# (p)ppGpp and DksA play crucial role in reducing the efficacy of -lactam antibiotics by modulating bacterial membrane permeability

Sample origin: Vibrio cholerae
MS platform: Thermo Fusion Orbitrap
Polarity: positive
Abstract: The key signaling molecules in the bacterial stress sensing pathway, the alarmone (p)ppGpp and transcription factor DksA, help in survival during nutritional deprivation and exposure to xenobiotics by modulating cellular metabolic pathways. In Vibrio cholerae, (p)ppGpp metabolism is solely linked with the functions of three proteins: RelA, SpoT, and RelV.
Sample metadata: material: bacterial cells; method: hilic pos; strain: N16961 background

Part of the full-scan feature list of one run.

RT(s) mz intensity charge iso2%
475 310.7639 1.8e4 - -
475 368.7224 1.6e4 - -
475 297.0582 1.2e4 - -
475 358.7121 6.7e3 - -
475 98.0602 6.0e3 - -
475 300.8117 5.9e3 - -
475 528.6819 5.6e3 - -
475 404.6991 5.5e3 - -
475 260.8577 5.3e3 - -
477 432.2382 3.6e4 - -
477 270.8105 1.6e4 - -
477 332.8110 9.3e3 - -
477 272.8080 7.3e3 - -
477 199.1918 5.6e3 - -
477 436.7442 5.6e3 - -
479 136.0618 4.8e4 - -
479 306.7872 8.1e3 - -
479 330.7665 7.2e3 - -
479 127.0867 5.3e3 - -
479 248.1857 5.2e3 - -
481 290.8004 2.2e4 - -
481 434.7466 6.9e3 - -
481 380.6725 6.7e3 - -
481 558.5853 5.9e3 - -
481 611.1848 5.8e3 - -
482 73.0843 8.7e3 - -
482 308.7844 6.8e3 - -
482 314.8449 6.8e3 - -
482 129.1387 6.0e3 - -
482 568.6351 5.5e3 - -
484 132.1020 1.4e4 - -
484 364.7330 1.1e4 - -
484 214.8499 1.1e4 - -
484 290.2771 6.8e3 - -
484 596.7033 5.6e3 - -
486 228.8179 1.6e4 - -
486 442.6550 9.1e3 - -
486 188.1281 6.2e3 - -
488 133.1336 1.3e4 - -
488 124.0244 5.6e3 - -
